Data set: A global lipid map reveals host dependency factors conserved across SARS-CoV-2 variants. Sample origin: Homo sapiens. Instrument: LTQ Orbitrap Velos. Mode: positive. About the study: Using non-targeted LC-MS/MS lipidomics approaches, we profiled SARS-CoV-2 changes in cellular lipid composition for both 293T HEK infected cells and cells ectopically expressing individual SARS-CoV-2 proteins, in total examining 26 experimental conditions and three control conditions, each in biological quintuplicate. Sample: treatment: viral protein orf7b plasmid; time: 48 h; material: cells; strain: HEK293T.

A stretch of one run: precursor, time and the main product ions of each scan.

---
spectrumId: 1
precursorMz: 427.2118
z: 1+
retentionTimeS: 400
peak_mz: [101.0601, 111.0307, 128.9200, 133.1754, 143.0389, 147.0424, 161.0533, 175.1505, 183.1747, 185.1630, 203.0811, 208.0654, 210.2646, 229.1406, 238.1887, 265.2397, 269.1434, 287.1975, 315.3082, 342.8746, 344.7187, 353.2606, 356.2852, 366.2283, 367.2305, 368.2297, 369.3356, 379.4135, 385.3602, 395.2073, 397.2261, 409.2995, 410.3491]
height: [81, 85, 242, 118, 142, 70, 55, 150, 85, 77, 90, 75, 79, 66, 41, 214, 999, 273, 78, 81, 256, 66, 87, 768, 499, 44, 157, 88, 140, 71, 66, 650, 137]

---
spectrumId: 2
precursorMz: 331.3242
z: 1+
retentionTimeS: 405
peak_mz: [268.2650, 269.2684, 270.2715]
height: [127, 300, 999]

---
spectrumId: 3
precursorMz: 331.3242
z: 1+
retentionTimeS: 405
peak_mz: [268.2879, 269.2896, 270.2849]
height: [180, 999, 646]

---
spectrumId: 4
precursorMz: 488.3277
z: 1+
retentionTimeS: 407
peak_mz: [305.3143, 333.2233, 359.3971, 406.1006, 407.2571, 408.3685, 409.3912, 413.2766, 428.2781, 430.3582, 453.3192, 470.5292, 471.3236]
height: [45, 49, 46, 46, 104, 173, 129, 56, 42, 66, 45, 150, 999]

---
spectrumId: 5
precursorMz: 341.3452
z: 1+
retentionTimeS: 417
peak_mz: [84.0338, 85.0261, 114.0440, 115.0599, 268.3198, 322.2660, 323.3342]
height: [999, 415, 240, 131, 55, 130, 61]

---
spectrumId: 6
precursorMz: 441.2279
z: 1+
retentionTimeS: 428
peak_mz: [133.1126, 315.1974, 327.1210, 335.3218, 423.2912, 424.2529, 432.1979, 432.9363]
height: [45, 999, 59, 49, 96, 122, 729, 105]

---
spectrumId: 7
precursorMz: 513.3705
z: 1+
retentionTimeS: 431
peak_mz: [373.7989, 375.2178, 454.5003, 455.2724, 495.4699, 496.4551]
height: [76, 999, 158, 644, 81, 43]

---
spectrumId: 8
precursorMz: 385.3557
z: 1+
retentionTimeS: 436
peak_mz: [129.0576, 157.0634, 227.1827, 269.3348, 273.7774, 293.3361, 302.9327, 311.1746, 313.7954, 324.3092, 325.4039, 327.3949, 353.4250, 367.3210]
height: [69, 50, 69, 119, 48, 170, 93, 47, 80, 54, 59, 999, 195, 241]

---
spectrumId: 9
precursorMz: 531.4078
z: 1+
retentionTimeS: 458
peak_mz: [104.1074, 184.0741, 185.0776, 186.0784]
height: [52, 999, 406, 274]

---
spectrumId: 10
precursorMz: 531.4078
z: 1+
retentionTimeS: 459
peak_mz: [184.0253, 185.0510, 186.0206, 512.4526, 513.4208]
height: [999, 349, 124, 738, 404]

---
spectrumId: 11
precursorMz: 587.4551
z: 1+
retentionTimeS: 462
peak_mz: [121.0015, 178.1015, 221.2106, 260.2725, 265.3330, 267.1179, 316.1752, 327.3189, 335.8543, 365.3259, 369.3176, 393.7897, 405.3752, 447.4662, 448.3716, 449.3669, 471.3036, 496.4387, 499.4236, 500.2985, 505.2431, 511.2948, 519.4659, 525.6788, 527.5069, 528.7254, 529.6179, 531.4415, 541.4572, 543.5569, 544.6857, 552.3997, 555.4907, 557.1979, 569.6173, 570.4982]
height: [61, 56, 75, 57, 86, 54, 139, 219, 91, 58, 108, 70, 54, 79, 77, 443, 63, 84, 77, 180, 117, 63, 999, 54, 286, 387, 494, 130, 64, 236, 130, 65, 79, 219, 845, 368]

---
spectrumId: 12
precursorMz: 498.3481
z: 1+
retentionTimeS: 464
peak_mz: [104.0674, 105.0457, 184.0523, 185.0328, 186.0403, 478.3878, 479.3815, 480.3557]
height: [135, 47, 530, 178, 89, 59, 925, 999]

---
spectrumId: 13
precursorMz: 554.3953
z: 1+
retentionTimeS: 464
peak_mz: [178.8659, 185.0775, 264.1828, 287.2294, 311.3392, 327.3451, 413.3795, 451.5063, 490.5183, 493.3428, 494.4522, 495.5149, 496.3802, 511.3118, 536.3347, 537.4891, 538.1370]
height: [42, 42, 41, 41, 41, 78, 359, 89, 61, 58, 221, 304, 253, 143, 805, 999, 47]

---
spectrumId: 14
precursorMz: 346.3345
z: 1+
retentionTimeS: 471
peak_mz: [81.0665, 83.0826, 85.0930, 93.0217, 95.0509, 96.1305, 97.0699, 98.0888, 100.1318, 107.1292, 109.0681, 111.0962, 113.0948, 121.0654, 122.1150, 123.1029, 135.1758, 136.1323, 139.1669, 150.1400, 153.0744, 157.1722, 158.1633, 170.1889, 173.2243, 197.2328, 253.2737, 254.2946, 272.3108, 328.3340]
height: [133, 96, 52, 75, 139, 75, 162, 75, 57, 110, 71, 78, 71, 209, 77, 67, 350, 62, 48, 51, 59, 73, 58, 51, 62, 47, 80, 660, 999, 218]

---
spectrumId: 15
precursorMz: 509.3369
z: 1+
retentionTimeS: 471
peak_mz: [120.9667, 145.9987, 164.0092, 195.0036, 346.3350, 368.3170, 466.2944, 509.3343]
height: [535, 52, 744, 44, 999, 106, 932, 131]

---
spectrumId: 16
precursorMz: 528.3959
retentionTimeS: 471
peak_mz: [104.1075, 139.0447, 182.8633, 184.0744, 250.2211, 278.3228, 336.7086, 393.1414, 441.8142, 448.9136, 500.2329, 504.9755, 511.2567, 511.3885]
height: [453, 44, 49, 999, 57, 50, 45, 49, 50, 47, 50, 45, 53, 300]

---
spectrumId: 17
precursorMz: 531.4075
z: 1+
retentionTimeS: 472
peak_mz: [104.1075, 105.1108, 184.0744, 185.0779, 186.0788, 512.3947, 531.4084]
height: [426, 107, 999, 264, 57, 106, 59]

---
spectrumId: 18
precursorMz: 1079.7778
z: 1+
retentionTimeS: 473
peak_mz: [104.1076, 492.3105, 551.3844]
height: [643, 999, 447]

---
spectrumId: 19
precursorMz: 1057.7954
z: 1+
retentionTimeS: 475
peak_mz: [104.1075, 184.0744, 511.3915, 529.4023, 530.4052]
height: [585, 833, 157, 999, 43]

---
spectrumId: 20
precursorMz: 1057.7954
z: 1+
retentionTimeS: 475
peak_mz: [511.4807, 528.6554, 529.7268, 543.4671, 632.5619]
height: [124, 53, 999, 46, 172]

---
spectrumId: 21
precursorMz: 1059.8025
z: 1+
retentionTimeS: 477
peak_mz: [104.1074, 105.1106, 184.0741, 185.0777, 186.0788, 511.3927, 512.3931, 513.3953, 529.4017, 530.4047, 531.4077]
height: [782, 129, 999, 173, 64, 56, 85, 52, 403, 656, 368]

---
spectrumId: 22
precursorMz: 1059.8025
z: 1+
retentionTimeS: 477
peak_mz: [511.4320, 512.4390, 513.4042, 529.4183, 530.4280, 531.4144, 543.4897, 544.4345, 632.4890, 633.5181, 634.5468]
height: [121, 138, 81, 837, 999, 500, 51, 71, 155, 274, 143]

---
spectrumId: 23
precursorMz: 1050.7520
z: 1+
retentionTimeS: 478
peak_mz: [104.1074, 184.0741, 258.1113, 504.3468, 511.3905, 522.3575, 529.4014]
height: [762, 999, 43, 90, 94, 672, 669]

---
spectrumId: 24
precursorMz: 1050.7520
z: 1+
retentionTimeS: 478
peak_mz: [504.3818, 511.4314, 522.3670, 528.5439, 529.4305, 536.3895, 543.3788, 625.4390, 632.5352]
height: [161, 165, 939, 66, 999, 61, 62, 245, 192]

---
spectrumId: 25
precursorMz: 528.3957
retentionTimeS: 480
peak_mz: [94.9906, 100.0103, 104.1073, 149.9905, 159.1080, 184.0741, 220.9026, 258.7649, 264.3150, 288.7990, 292.0921, 323.9783, 324.0306, 339.2072, 459.1466, 511.3922]
height: [49, 68, 424, 55, 48, 999, 49, 53, 51, 56, 55, 52, 64, 52, 65, 235]

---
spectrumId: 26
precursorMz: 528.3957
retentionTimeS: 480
peak_mz: [184.0545, 509.4881, 510.4341, 511.4128]
height: [411, 46, 999, 318]

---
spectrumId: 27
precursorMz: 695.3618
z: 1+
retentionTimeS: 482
peak_mz: [157.0250, 184.1879, 285.1381, 303.2218, 313.1700, 367.2225, 393.3596, 395.2178, 397.4121, 438.3000, 447.1043, 459.3631, 463.5052, 470.8806, 474.2635, 481.4461, 509.3300, 537.4418, 551.3043, 552.4498, 553.4341, 563.5093, 565.4786, 573.1901, 578.6100, 597.4703, 608.4507, 610.2837, 613.2993, 634.4115, 635.5755, 637.2632, 639.4294, 645.2565, 663.5058, 677.5479]
height: [68, 192, 59, 78, 77, 111, 68, 108, 87, 108, 159, 97, 71, 123, 116, 95, 87, 69, 105, 242, 117, 62, 79, 73, 90, 114, 59, 102, 999, 497, 226, 67, 147, 198, 61, 415]

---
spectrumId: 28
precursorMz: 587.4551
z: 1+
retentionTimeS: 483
peak_mz: [137.0753, 174.0764, 189.2064, 196.2048, 261.0911, 267.0138, 277.3242, 283.2426, 285.1139, 323.1669, 323.9693, 331.3005, 347.0694, 349.2805, 403.6818, 404.7734, 449.4882, 453.2210, 467.3206, 489.1817, 499.3320, 500.6826, 503.5356, 511.2339, 518.0546, 526.3731, 527.2373, 528.2371, 529.4172, 530.3367, 536.2610, 544.3906, 555.4671, 556.3890, 569.4427, 577.6660]
height: [162, 79, 95, 87, 123, 159, 176, 144, 131, 86, 120, 84, 77, 117, 138, 177, 131, 511, 127, 120, 161, 97, 119, 149, 196, 85, 449, 999, 430, 113, 221, 150, 84, 150, 375, 126]

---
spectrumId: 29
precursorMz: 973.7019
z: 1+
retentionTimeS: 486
peak_mz: [346.2820, 469.2739, 486.4532, 487.3261, 912.5154]
height: [166, 209, 48, 999, 49]

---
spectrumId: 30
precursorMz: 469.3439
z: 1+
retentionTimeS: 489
peak_mz: [98.9851, 120.9671, 129.0708, 135.1180, 141.0704, 155.0111, 159.0811, 169.0769, 180.0438, 195.0037, 227.0477, 239.0484, 254.2860, 272.2980, 283.1116, 315.3400, 337.0271, 346.3356, 348.3402, 393.0895, 413.0568, 450.2924, 469.3456]
height: [70, 52, 42, 44, 194, 879, 106, 105, 45, 49, 218, 426, 115, 299, 68, 531, 84, 130, 146, 65, 999, 62, 815]

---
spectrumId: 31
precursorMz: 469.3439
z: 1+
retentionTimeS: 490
peak_mz: [272.3251, 315.3546, 413.0663, 425.7153, 426.3474, 451.3890]
height: [123, 104, 164, 87, 999, 94]

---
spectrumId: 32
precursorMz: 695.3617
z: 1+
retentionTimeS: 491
peak_mz: [295.3376, 307.1538, 309.9550, 352.2732, 372.1689, 463.5076, 467.4936, 470.1912, 471.4655, 501.2809, 521.4881, 531.4147, 537.5592, 549.4299, 553.5959, 613.3577, 621.5553, 634.0252, 634.9519, 638.3199, 651.5045, 652.4854, 653.5889, 658.0172, 661.3177, 664.3852, 677.7653, 678.6959]
height: [243, 45, 171, 58, 364, 210, 107, 257, 95, 56, 54, 587, 177, 81, 166, 857, 149, 440, 331, 231, 79, 205, 107, 105, 209, 182, 999, 403]

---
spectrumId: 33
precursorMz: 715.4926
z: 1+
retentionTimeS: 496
peak_mz: [338.3361, 420.1647, 437.2891, 441.3145, 450.0250, 453.6970, 459.1704, 527.4099, 531.6383, 532.3748, 537.6434, 541.3130, 545.3816, 552.0564, 557.4918, 565.4493, 567.3828, 580.2433, 596.4104, 597.2066, 603.5118, 612.3416, 627.5715, 630.6126, 633.1862, 634.1963, 639.4915, 641.5133, 655.2830, 656.3448, 657.5401, 662.6681, 670.9015, 679.3209, 697.4112, 698.5539]
height: [204, 250, 104, 124, 273, 84, 64, 381, 210, 54, 239, 51, 121, 76, 263, 147, 225, 173, 217, 161, 196, 745, 217, 93, 319, 45, 116, 50, 411, 129, 290, 179, 272, 115, 999, 145]

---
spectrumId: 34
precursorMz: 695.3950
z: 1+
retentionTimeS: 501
peak_mz: [264.0941, 280.8487, 283.2441, 308.2907, 409.7606, 435.3896, 438.3332, 465.4431, 471.5274, 499.2703, 505.5995, 507.4533, 518.3452, 521.5864, 532.1965, 541.3030, 542.9186, 543.7385, 555.2578, 571.4203, 579.3967, 583.3032, 611.3457, 613.4280, 621.4506, 632.2811, 633.0085, 635.2649, 637.5734, 639.3322, 649.4937, 663.3893, 665.2189, 665.8264, 676.9237, 678.2507]
height: [52, 49, 189, 137, 63, 89, 61, 80, 54, 75, 88, 44, 97, 52, 50, 61, 290, 42, 54, 48, 93, 110, 78, 293, 47, 62, 48, 176, 225, 999, 44, 62, 99, 50, 310, 180]

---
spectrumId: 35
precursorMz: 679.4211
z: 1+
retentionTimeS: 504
peak_mz: [266.2318, 401.2791, 618.4886, 661.4872, 662.4617]
height: [42, 86, 78, 279, 999]

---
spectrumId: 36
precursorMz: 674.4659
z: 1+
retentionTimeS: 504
peak_mz: [175.0045, 291.2240, 327.8234, 340.3526, 373.0062, 397.7616, 401.3008, 458.3631, 461.3328, 504.4801, 513.3110, 531.2709, 532.2769, 545.2374, 551.5169, 559.1420, 560.1884, 583.6020, 584.4388, 589.2772, 592.0914, 593.3034, 599.6677, 601.2128, 613.3563, 614.2068, 615.4141, 616.5278, 624.3520, 628.5118, 631.3484, 637.9398, 639.5002, 642.5416, 656.6704, 657.4955]
height: [154, 57, 77, 54, 84, 229, 111, 146, 92, 370, 73, 999, 128, 373, 88, 175, 109, 108, 80, 452, 189, 137, 123, 333, 179, 174, 803, 69, 147, 114, 67, 91, 66, 410, 428, 322]

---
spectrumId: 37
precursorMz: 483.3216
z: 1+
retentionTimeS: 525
peak_mz: [125.0519, 171.1113, 193.0528, 201.1691, 205.2162, 227.2126, 251.7384, 263.2573, 283.3368, 284.2355, 295.2161, 296.2985, 300.3462, 307.2547, 308.9613, 370.7848, 401.3759, 409.3343, 420.7361, 422.3571, 423.3280, 425.4904, 427.4409, 440.4051, 445.0684, 448.5155, 464.4746, 465.5221, 466.5275, 474.4948]
height: [147, 377, 57, 42, 84, 603, 63, 55, 120, 124, 134, 111, 66, 58, 62, 79, 235, 64, 171, 272, 561, 147, 80, 150, 47, 79, 177, 312, 999, 141]

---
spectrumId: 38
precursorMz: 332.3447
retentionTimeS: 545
peak_mz: [119.1062, 137.1795, 139.1344, 180.1801, 212.1978, 246.2161, 247.0117, 249.2266, 250.1830, 255.2705, 264.1594, 272.2924, 297.1504, 314.3698]
height: [100, 101, 137, 50, 101, 106, 56, 52, 269, 67, 61, 346, 47, 999]

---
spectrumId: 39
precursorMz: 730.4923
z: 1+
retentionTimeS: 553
peak_mz: [343.3167, 379.2174, 489.0380, 503.3372, 527.4100, 545.0765, 583.3709, 599.7609, 600.7018, 601.3950, 639.4780, 657.3548, 695.6497, 711.7634, 713.5485]
height: [52, 42, 64, 42, 108, 376, 368, 102, 276, 501, 66, 64, 71, 56, 999]

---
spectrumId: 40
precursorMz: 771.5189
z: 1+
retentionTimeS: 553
peak_mz: [255.1453, 346.1885, 401.1558, 431.1793, 433.1453, 444.9735, 466.9584, 491.2689, 493.3466, 528.4865, 529.3198, 530.1893, 553.3842, 565.6171, 583.5114, 586.2864, 588.9774, 591.1741, 626.1754, 631.1107, 641.3444, 642.3805, 683.5941, 685.7900, 687.1234, 689.2000, 711.3905, 713.3667, 727.4327, 736.5977, 753.4507, 762.6735]
height: [99, 72, 96, 72, 55, 47, 160, 50, 76, 55, 691, 999, 57, 53, 69, 116, 192, 64, 47, 45, 78, 243, 52, 187, 68, 405, 41, 120, 112, 45, 281, 149]
